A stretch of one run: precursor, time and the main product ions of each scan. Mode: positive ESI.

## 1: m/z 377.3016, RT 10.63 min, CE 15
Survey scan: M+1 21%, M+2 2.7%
377.3010 100
374.2305 3
353.6691 6
346.8655 3
328.3839 3
250.0359 3
236.9467 3
150.0065 3
122.9002 3
111.0376 4

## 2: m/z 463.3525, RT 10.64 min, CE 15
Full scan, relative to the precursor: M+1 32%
463.3511 100
461.7314 5
451.2857 4
410.2584 7
379.2083 4
372.2296 6
319.1078 4
271.8551 7
122.9256 4
90.9769 7

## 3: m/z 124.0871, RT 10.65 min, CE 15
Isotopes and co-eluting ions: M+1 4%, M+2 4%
124.0873 100
83.0615 32

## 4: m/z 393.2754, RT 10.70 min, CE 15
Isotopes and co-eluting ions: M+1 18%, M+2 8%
312.1559 87
216.8340 47
205.0680 71
177.0939 100
175.0716 62
156.0554 64
139.1665 56
136.0515 71
109.0984 62
107.0501 71

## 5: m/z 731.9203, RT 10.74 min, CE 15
707.9499 61
650.4118 55
621.3826 55
609.0580 70
607.1350 77
502.0536 52
498.3124 86
451.9337 66
409.9946 100
397.2406 70

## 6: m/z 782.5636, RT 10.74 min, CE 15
782.5676 72
782.5544 80
780.9726 51
767.9756 53
665.3172 47
608.0568 49
563.0891 61
478.1391 46
432.2621 92
355.2120 100

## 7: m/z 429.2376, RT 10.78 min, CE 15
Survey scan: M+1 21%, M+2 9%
402.3506 85
363.3731 61
335.1953 47
313.0850 92
287.1172 63
271.7424 66
158.9663 80
95.0868 99
90.9770 100
69.0661 47

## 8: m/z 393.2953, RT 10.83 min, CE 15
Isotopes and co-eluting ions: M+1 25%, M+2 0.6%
393.2984 40
354.0706 38
313.1579 39
271.2605 74
266.1241 35
266.1093 52
210.0142 91
200.1608 54
161.1314 100
90.9985 38

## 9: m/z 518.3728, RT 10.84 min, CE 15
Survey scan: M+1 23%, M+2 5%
516.8052 40
483.9537 41
463.3163 30
433.8871 81
432.6898 44
362.1968 38
361.1871 100
289.0439 62
249.0658 97
188.1109 67

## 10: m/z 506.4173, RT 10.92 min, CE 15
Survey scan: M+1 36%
500.3135 41
477.3331 37
340.2603 33
326.2018 34
273.2261 67
184.9469 31
162.1393 34
159.1119 30
119.8657 100
105.0700 53

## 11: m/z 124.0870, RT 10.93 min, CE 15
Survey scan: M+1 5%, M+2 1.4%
124.0902 100
124.0858 79
62.4721 43

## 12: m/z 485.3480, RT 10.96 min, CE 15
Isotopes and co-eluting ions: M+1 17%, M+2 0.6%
424.3212 100
385.0065 69
338.2844 55
318.8543 50
292.7076 67
242.8176 48
182.0355 55
177.1607 60
61.9085 69
51.0805 58

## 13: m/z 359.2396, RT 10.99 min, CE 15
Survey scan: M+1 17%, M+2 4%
359.2364 100
345.1761 7
344.2351 6
316.3033 5
315.9624 6
313.1201 6
256.7757 4
247.2848 9
234.8690 6
90.9750 5

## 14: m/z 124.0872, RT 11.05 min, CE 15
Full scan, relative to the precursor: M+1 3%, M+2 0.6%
124.0879 100
85.0512 48

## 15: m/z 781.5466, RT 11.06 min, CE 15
726.4681 92
724.5103 69
660.7512 70
619.7016 84
597.4857 53
584.0035 100
583.2257 55
577.3746 78
383.6551 55
351.1897 64

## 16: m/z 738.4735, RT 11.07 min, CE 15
735.0865 50
647.2420 67
630.1969 75
524.6757 100
494.5534 64
476.2854 48
449.2756 77
384.8487 49
378.0361 51
264.8095 56

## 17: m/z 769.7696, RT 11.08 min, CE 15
758.1506 25
737.6915 24
715.4591 38
599.3842 37
591.5179 35
589.8860 22
567.0203 31
517.4021 24
495.0054 100
96.9213 20

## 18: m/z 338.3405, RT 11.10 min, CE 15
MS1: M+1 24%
338.3358 100
295.2917 52
273.9534 58
250.2626 44
220.2329 48
139.1118 68
97.1005 76
95.0835 50
84.0525 43
81.0702 70

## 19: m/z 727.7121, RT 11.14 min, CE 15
725.1183 30
712.4459 39
629.3820 42
612.0565 33
591.3672 27
566.7317 33
554.5206 100
513.3187 30
416.5104 45
402.2321 56

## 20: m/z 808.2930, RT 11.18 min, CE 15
799.8333 100
790.0519 44
747.0711 37
625.5164 69
571.9307 46
540.8338 41
520.3868 39
483.9669 33
464.5325 45
452.7109 52

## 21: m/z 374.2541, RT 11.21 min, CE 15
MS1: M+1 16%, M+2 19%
335.3074 72
334.3096 75
334.2002 67
313.3308 56
267.1219 100
156.9870 83

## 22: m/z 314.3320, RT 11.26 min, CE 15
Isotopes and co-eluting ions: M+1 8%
314.3320 100
282.7068 2
144.1372 3
141.1278 2
130.1228 3
116.1078 8

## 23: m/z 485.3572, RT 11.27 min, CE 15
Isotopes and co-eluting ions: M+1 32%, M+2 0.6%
485.3586 100
411.2685 1
323.8630 1

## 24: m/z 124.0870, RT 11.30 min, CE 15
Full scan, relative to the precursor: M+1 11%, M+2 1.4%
124.0898 80
116.0572 98
106.8604 37
103.8579 60
98.1172 39
83.1034 79
76.0895 100
67.9846 65
66.0820 53
53.9797 42

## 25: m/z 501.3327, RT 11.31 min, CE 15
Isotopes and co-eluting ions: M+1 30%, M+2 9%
456.0386 46
445.3407 46
407.6525 56
401.1059 50
399.9404 100
319.0501 44
256.9113 51
220.9210 51
218.9198 60
176.1147 77

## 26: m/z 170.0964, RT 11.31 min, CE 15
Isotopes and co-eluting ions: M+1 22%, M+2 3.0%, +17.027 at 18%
170.0947 92
159.1061 21
158.0965 100
153.0684 20
146.0957 30
131.0616 32
118.0637 26
111.0905 32
93.0559 25

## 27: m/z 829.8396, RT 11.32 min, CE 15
793.4808 98
681.4182 75
673.2219 98
581.6520 58
573.9079 51
534.3215 100
430.9372 89
426.2696 79
331.1030 77
248.0755 53

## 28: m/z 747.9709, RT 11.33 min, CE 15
738.4515 100
732.4509 39
596.3593 82
591.6043 61
590.3525 33
547.9459 52
544.8450 49
522.5014 52
460.5360 33
334.2318 46

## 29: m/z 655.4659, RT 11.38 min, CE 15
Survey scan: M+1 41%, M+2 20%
587.3969 67
468.3031 100
462.1102 88
415.7073 44
409.2115 43
400.8018 65
395.6669 72
323.3206 44
132.9442 55
66.0863 46

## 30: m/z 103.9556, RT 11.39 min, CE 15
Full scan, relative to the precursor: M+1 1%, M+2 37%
95.6498 79
61.6847 100

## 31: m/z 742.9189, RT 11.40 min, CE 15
722.7864 100
659.2460 67
643.8799 59
617.3834 39
587.6201 100
564.3293 50
310.9113 55
274.1792 40
218.9246 62
173.1514 51

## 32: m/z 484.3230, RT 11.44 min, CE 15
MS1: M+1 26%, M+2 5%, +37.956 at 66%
484.3213 46
278.1218 26
264.1037 33
224.0728 100
212.0741 52
193.8068 34
165.0368 35
151.1537 33
123.1199 25
107.0839 30

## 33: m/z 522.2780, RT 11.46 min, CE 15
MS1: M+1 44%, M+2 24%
426.7663 90
402.9029 100
355.1926 100
323.7379 75
269.1107 70
167.9545 75
166.0447 70

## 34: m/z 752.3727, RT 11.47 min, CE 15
685.4406 74
679.8553 50
659.9788 50
636.0785 43
572.3428 100
555.3380 50
512.2885 60
496.5969 61
360.2327 49
318.6897 72

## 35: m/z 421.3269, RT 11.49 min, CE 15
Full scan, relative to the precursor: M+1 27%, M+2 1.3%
421.3271 100
397.8313 28
381.8158 32
380.0933 32
309.8645 34
266.1664 35
253.1308 28
236.8705 38
107.0836 36
81.0718 33

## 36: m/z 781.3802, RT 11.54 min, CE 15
731.2042 65
720.2257 63
617.0629 56
522.4192 71
506.1912 100
469.2620 90
297.1068 65
288.1797 69
242.9253 67
203.1672 52

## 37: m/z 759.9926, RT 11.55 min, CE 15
759.9991 59
720.3605 77
695.4749 64
606.8774 100
567.3614 61
445.9349 100
331.2022 73
261.1944 55
216.8374 64
107.0828 55

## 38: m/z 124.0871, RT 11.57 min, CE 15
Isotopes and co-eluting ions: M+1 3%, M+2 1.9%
124.0855 90
101.9309 87
89.8877 77
84.0605 80
82.9095 68
70.9354 100
69.0450 87
66.0559 90
57.9180 80
50.8982 96

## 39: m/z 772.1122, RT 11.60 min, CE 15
627.0532 55
622.3821 25
595.6210 26
576.6142 63
569.8577 25
527.3072 31
501.0157 23
491.3752 23
440.9342 31
338.0604 100

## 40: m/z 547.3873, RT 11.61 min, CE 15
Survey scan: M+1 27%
495.2549 42
489.3757 32
476.8143 44
377.2674 26
329.1360 100
302.1830 42
301.0186 26
264.2620 34
256.1433 29
223.8610 32

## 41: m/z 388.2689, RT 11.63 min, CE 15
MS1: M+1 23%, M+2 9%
388.2686 100
369.9854 8
354.0888 9
316.0273 15
295.1220 7
121.9885 12
108.1349 7
90.0167 10
88.0224 50
51.9857 11

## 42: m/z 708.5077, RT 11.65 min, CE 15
664.4529 27
663.4469 44
608.3912 33
607.3892 31
552.3281 20
551.3287 30
496.2628 41
495.2636 100
439.2004 65
383.1410 25

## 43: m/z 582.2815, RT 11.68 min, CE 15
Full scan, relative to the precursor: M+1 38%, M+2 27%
530.9570 57
462.2814 43
461.2879 49
455.3762 64
364.6866 58
287.9971 49
192.1077 74
174.9412 49
158.9630 100
139.1107 85

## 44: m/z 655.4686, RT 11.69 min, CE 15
629.4372 53
591.4699 46
590.7534 49
550.3300 54
520.3235 54
404.7849 66
311.0082 80
258.9018 91
230.7473 100
151.0748 58

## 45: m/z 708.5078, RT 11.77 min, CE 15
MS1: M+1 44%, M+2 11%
664.4534 32
663.4497 79
608.3907 20
607.3885 56
552.3294 21
551.3259 51
496.2662 31
495.2638 100
439.2009 41
383.1390 19

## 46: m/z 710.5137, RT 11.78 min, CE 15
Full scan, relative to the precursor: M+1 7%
665.4554 34
664.4528 100
608.3915 65
552.3301 58
551.3276 17
497.2684 25
496.2673 95
495.2639 34
440.2049 47
439.2013 25

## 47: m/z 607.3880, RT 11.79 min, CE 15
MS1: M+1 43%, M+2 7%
607.3868 14
552.3259 13
551.3245 36
496.2654 36
495.2626 100
440.2078 6
439.2026 51
384.1445 14
383.1380 48
327.0770 62

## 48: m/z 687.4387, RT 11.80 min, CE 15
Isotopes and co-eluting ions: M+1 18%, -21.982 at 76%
687.4376 100
663.6698 2
540.6495 3
494.5494 1
472.2749 3
349.1830 2

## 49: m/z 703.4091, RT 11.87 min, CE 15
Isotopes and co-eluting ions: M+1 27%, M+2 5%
703.4059 100
701.0970 9
665.3979 9
663.4503 28
582.8920 13
551.3244 12
505.9695 9
495.2632 9
440.2073 7
425.2533 10

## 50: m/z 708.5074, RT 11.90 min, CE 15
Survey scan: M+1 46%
664.4557 44
663.4512 97
607.3860 92
551.3257 66
496.2669 51
495.2736 31
495.2635 100
439.2075 33
439.1982 48
383.1392 30

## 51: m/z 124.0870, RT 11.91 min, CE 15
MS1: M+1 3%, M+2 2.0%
104.2099 100

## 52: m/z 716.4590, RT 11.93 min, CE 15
690.1782 60
659.4868 84
609.3890 44
533.9241 44
529.9937 75
519.3228 51
461.2873 49
318.1286 71
242.9241 50
238.8195 100

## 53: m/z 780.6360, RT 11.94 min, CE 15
760.3150 49
748.7467 46
679.9250 30
675.8408 55
669.9173 58
642.0577 60
611.1880 100
590.9132 56
530.0744 78
415.3915 31

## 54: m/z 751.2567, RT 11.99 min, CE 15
702.7033 95
687.4298 53
608.0419 53
571.6041 100
543.6673 95
510.3156 86
394.7231 82
285.1853 83
238.2438 62
174.8902 51

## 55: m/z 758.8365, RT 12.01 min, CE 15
748.0681 42
644.4023 68
640.7318 46
637.8815 73
577.8485 50
470.3336 46
461.2726 47
184.0824 43
184.0739 100
184.0684 42

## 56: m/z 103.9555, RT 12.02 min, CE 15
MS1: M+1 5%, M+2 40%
65.1035 100

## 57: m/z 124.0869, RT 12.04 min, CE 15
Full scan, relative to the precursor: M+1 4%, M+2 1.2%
124.0904 47
124.0861 100
111.9080 21
106.9067 35
84.0564 33
81.0461 24
76.0578 31
56.0560 23
51.0496 20
51.0115 29

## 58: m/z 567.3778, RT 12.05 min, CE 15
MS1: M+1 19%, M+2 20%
546.8467 51
513.3090 47
512.3505 54
480.9473 47
437.4924 51
425.2505 53
403.1617 47
403.1064 47
282.8953 73
235.8077 100

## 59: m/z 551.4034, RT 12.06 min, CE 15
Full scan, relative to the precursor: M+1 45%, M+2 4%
551.4100 100
506.1343 24
491.3730 39
444.2953 23
435.8054 24
367.3582 24
313.0991 25
254.7562 15
182.9372 15
156.1264 16

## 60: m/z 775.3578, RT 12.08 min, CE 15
711.3669 53
710.6821 30
692.5886 70
569.8641 29
538.6654 29
475.2300 47
426.2522 67
264.9162 100
87.0462 34
86.0964 42

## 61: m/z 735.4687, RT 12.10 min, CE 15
721.8418 87
720.1785 88
696.8468 100
690.4199 38
682.1373 39
642.4070 41
614.9853 77
569.8436 53
518.3246 62
107.8892 39

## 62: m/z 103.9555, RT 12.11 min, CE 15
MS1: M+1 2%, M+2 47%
98.2926 31
89.6700 46
82.7419 100
64.2005 26
58.0919 18

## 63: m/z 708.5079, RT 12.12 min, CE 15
663.4535 100
607.3941 57
551.3260 63
551.1790 48
495.2700 82
495.2590 65
470.7939 72
449.7045 57
383.1351 54
184.1098 44

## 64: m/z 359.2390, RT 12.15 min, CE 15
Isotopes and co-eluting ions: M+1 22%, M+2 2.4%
359.2357 100
321.1745 3
263.0241 3
251.0446 7
222.9771 3
215.1819 3
186.1019 4
178.8770 3
122.9269 5

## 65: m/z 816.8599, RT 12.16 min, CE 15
816.8503 92
793.4791 68
613.3712 44
590.1826 47
390.6975 59
287.1772 57
244.1598 65
226.9531 47
208.1403 100
158.9643 40

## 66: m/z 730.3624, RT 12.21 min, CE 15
719.1849 75
719.1115 60
545.6364 57
464.9334 51
456.8361 68
441.9516 71
401.6645 83
321.1842 100
265.1843 51
83.0126 68

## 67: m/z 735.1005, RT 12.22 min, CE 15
674.2316 47
529.4684 43
522.5131 39
513.5417 52
461.5279 53
444.7125 43
436.2706 43
377.4550 100
158.9650 37
139.0814 34

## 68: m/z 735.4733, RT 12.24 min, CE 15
735.4797 48
729.9003 52
697.9361 39
670.4612 29
640.4040 25
638.0526 100
563.2402 25
498.1806 36
489.3016 28
85.0919 27

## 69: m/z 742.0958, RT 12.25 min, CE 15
695.6262 88
682.0364 59
669.1733 60
635.8963 76
546.3867 78
534.1773 83
441.7524 59
431.2683 65
429.9641 61
215.1248 100

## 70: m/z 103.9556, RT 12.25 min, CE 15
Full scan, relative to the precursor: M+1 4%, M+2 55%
72.6503 100

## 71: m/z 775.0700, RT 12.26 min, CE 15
736.1517 74
728.9335 78
690.1666 100
628.9075 69
599.3626 66
593.2076 71
515.0688 66
501.6037 83
499.5587 94
315.1769 80

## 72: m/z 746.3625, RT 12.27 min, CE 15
738.4337 100
736.2512 52
729.7417 51
669.4059 78
628.3901 51
602.7222 54
548.3665 46
540.9095 67
511.8192 62
462.7793 57

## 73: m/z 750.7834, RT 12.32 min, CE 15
694.1034 44
675.4208 56
672.6016 100
663.4189 44
650.5734 77
631.7532 81
592.6302 35
577.4730 35
527.9642 39
396.7296 47

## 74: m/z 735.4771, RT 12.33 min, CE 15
735.4769 100
728.4598 60
716.2142 61
695.7690 71
683.7759 57
654.1929 67
519.3564 53
487.2106 55
349.1512 80
133.0888 52

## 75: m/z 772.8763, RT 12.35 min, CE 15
730.4027 55
693.9344 54
689.4130 64
679.6902 71
660.4160 57
655.4165 57
600.9667 85
469.9605 100
469.8085 67
81.0333 54

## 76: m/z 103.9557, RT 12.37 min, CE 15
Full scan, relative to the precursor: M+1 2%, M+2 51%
99.9395 55
87.9363 47
75.8970 100
75.0728 47
72.9106 53
71.9431 39
68.9945 74
67.0525 52
61.0879 37
50.9602 42

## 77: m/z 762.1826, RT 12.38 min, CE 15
754.8024 67
689.5838 53
675.3849 45
618.3819 55
615.3245 38
595.4125 40
555.1417 100
505.1266 40
474.5065 38
258.8307 45

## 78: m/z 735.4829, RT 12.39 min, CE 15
688.3611 82
686.3605 75
669.0995 73
648.9641 82
647.6594 99
630.0509 85
585.7766 79
568.8610 58
427.7602 100
90.9775 78

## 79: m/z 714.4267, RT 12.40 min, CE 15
638.3874 48
604.0404 40
591.1074 58
535.9911 51
526.4619 45
520.3723 45
480.9644 45
474.9594 100
380.7254 47
234.8936 45

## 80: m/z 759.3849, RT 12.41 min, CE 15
737.7940 51
695.6866 42
681.7648 76
673.2383 41
625.4067 43
609.8638 45
573.3631 39
509.6559 41
459.7795 90
184.0751 100

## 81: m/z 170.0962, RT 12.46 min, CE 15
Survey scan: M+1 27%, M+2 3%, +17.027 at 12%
170.0933 71
144.0846 53
144.0790 47
132.0811 83
132.0585 77
131.0713 69
128.0615 94
93.0570 100

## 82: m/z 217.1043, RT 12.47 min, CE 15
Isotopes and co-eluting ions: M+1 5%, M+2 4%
203.1068 97
202.0623 68
201.1156 76
199.0943 81
162.0685 100
150.1040 100
145.1200 92
132.0530 57
130.0620 73
109.0779 59

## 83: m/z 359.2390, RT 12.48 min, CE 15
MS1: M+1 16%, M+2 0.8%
359.2433 85
359.2359 100
314.1996 20
313.1987 41
288.1674 12
231.2589 17
216.1009 15

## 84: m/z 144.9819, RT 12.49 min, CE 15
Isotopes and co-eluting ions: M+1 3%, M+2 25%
107.0602 100
103.9579 91

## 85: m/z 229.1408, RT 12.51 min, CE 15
229.1431 100
223.7693 30
221.0084 25
211.0575 36
199.0844 39
197.8944 30
160.8245 27
100.9088 41
75.0223 24
51.9777 29

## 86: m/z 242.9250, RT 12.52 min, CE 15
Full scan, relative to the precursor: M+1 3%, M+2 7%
222.0381 100
215.9631 88
201.1389 59
182.2148 88
175.1239 84
173.0907 63
172.1120 84
156.0801 59
146.0695 57
142.9917 73

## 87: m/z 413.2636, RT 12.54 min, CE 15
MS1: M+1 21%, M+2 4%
385.2438 69
298.9766 52
280.9418 100
231.8058 48
217.1043 79
119.0612 48

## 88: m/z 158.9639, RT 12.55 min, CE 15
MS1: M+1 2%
146.0957 53
145.0622 60
143.0691 53
115.0552 73
94.0660 63
92.0468 100
91.0571 53

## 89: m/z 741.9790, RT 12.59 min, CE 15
519.2543 13
476.2998 14
475.2961 28
420.2323 13
419.2290 49
364.1723 18
363.1701 100
307.1085 33
251.0482 52
236.9399 11

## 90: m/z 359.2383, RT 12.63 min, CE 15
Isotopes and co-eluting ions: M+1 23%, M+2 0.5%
359.2425 68
359.2347 100
339.7600 11
251.0548 11
251.0445 8
241.1888 11
234.1257 9
224.9162 8
191.1232 10
132.0988 22

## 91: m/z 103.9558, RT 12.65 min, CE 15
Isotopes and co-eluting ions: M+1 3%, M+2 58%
100.0719 53
98.0435 100
94.9678 78
81.0070 58
79.9677 63
68.9329 32
65.9927 61
65.9724 37
64.0890 44
53.9611 51

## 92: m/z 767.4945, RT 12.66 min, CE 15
740.8713 64
734.2706 68
711.9464 70
541.3303 95
534.9929 56
516.9739 47
478.2825 100
402.0814 51
349.0009 54
335.7902 62

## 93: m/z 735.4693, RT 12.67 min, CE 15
693.8505 100
684.9250 36
607.7707 53
602.8859 46
589.8389 45
587.3415 32
476.9566 60
258.8993 32
144.0770 54
124.9192 33

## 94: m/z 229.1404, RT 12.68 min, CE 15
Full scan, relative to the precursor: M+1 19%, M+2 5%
229.1404 67
188.0958 40
175.1297 100
171.0896 43
170.9618 98
148.0892 50
143.0868 45
131.0724 78
131.0624 50
106.0634 85

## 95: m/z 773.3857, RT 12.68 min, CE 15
765.9724 78
760.9809 83
738.1152 87
720.7690 79
711.8304 70
706.4161 65
540.0028 89
446.9505 68
426.2513 100
377.8984 87

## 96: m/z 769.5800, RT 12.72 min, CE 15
746.9442 61
719.9531 67
719.4603 100
697.8213 67
607.1189 87
566.6503 51
542.0801 73
514.1100 63
432.7433 52
101.8997 57

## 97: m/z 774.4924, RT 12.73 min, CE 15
768.1372 100
740.0712 87
715.6383 49
703.4543 51
684.0146 90
643.6680 54
549.3415 93
541.2848 71
521.3148 58
457.0230 68

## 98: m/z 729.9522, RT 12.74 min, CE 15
719.4506 62
694.9713 72
677.5836 44
671.0925 76
620.8997 100
588.8573 54
550.4194 44
491.8108 49
419.7687 70
360.2086 49

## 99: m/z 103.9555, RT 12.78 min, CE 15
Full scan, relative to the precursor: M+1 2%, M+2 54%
101.8876 62
100.2207 74
87.3767 87
78.1392 51
74.4720 45
71.6699 54
65.4516 100
65.2579 53
60.4401 47
52.2572 45

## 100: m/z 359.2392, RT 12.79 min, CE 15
359.2401 100
286.3149 18
269.2990 11
268.3293 13
250.1590 8
193.2442 9
188.2399 19
169.9738 7
153.0360 9
56.0532 7

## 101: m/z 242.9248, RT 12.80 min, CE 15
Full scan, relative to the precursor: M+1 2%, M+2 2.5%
228.1069 59
214.1112 80
211.0575 89
188.0809 75
187.1081 68
172.0879 100
169.0745 70
161.0706 48
135.0897 45
83.0596 64

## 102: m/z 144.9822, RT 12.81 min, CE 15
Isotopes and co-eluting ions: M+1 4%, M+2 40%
130.0619 65
105.9552 67
104.9520 49
103.9576 100
103.9523 82
102.0698 91

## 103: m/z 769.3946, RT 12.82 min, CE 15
756.8592 97
749.1396 75
745.4695 100
651.3829 60
650.9106 70
526.9157 74
505.3333 59
467.2735 64
277.3381 95
258.9567 88

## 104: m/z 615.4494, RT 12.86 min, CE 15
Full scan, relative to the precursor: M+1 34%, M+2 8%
615.4521 100
531.7350 15
519.3679 13
494.2997 20
466.9179 14
457.7812 39
404.6686 13
399.2134 18
122.9258 29
83.0839 13

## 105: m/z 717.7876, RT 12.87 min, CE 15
696.9092 75
683.3823 69
668.7723 100
558.5852 69
543.8305 94
448.3187 85
268.8495 71
242.9159 71
173.1314 67
115.1450 65

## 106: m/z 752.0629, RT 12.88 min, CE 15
739.8882 100
697.0218 46
681.0870 81
638.0557 52
571.3665 56
532.8346 68
525.8226 65
514.6663 82
472.3213 68
76.9047 44

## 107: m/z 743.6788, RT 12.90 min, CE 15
735.8644 79
705.1203 66
667.4186 64
597.5212 100
562.6878 59
537.3362 73
505.2931 64
489.7097 65
391.4282 89
185.1949 76

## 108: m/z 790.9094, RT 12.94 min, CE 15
711.5773 55
695.2122 100
663.6728 72
625.5231 35
623.5157 31
591.3620 34
496.1490 42
374.7490 51
270.2407 50
89.0581 32

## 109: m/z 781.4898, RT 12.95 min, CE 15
750.1176 37
710.9300 38
675.7458 56
653.5451 57
650.3668 85
587.3655 47
524.0850 38
510.3126 100
278.1557 74
122.9245 42

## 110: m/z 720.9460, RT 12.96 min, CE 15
680.8896 55
677.4500 57
621.3728 40
591.7136 59
519.3124 77
496.3105 44
492.5565 90
432.2628 57
324.1957 54
201.1347 100

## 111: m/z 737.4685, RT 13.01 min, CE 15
653.9171 83
561.5406 90
554.3476 67
534.3188 70
480.2925 95
460.3279 100
437.2639 100
426.5202 78
424.8361 78
401.2720 75

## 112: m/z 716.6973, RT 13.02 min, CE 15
696.4133 72
690.1992 82
686.9047 62
595.3369 67
536.7905 49
535.4030 46
526.0666 100
391.8954 64
302.7083 44
201.0813 54

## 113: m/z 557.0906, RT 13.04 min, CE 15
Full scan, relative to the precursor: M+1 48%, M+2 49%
557.0928 100
501.1719 38
473.8403 47
380.7455 48
322.9201 31
319.3305 61
292.8063 31
265.7735 44
262.8764 40
179.2264 55

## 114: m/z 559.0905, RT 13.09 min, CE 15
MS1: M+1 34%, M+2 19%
426.3674 37
372.2049 51
355.1578 83
311.0775 100
301.1776 54
296.3340 46
197.0483 80
122.9223 56
106.9496 59
102.0394 85

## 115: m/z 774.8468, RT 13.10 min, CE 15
717.4657 46
709.7079 71
708.6910 83
644.3911 38
637.3893 96
583.8771 100
558.8251 72
453.2730 45
240.1854 34
107.0284 40

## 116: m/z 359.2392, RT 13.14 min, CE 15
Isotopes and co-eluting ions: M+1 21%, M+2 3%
359.2386 100
353.7556 5
341.9356 7
322.2035 9
317.9202 7
316.1787 7
302.1381 7
241.0282 9
116.0226 37
90.9770 7

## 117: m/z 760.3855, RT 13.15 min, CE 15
727.4412 56
676.2363 44
566.6014 65
480.8935 47
475.1425 100
360.8737 46
323.1895 44
260.9012 46
148.8890 48
98.8853 73

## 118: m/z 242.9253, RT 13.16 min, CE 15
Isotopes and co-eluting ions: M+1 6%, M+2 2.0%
207.0320 48
201.1146 42
200.1418 61
171.1021 42
165.1110 48
148.0856 40
124.1469 45
124.0884 100
122.0923 65
122.0845 47

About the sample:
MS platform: Waters SYNAPT G2-S
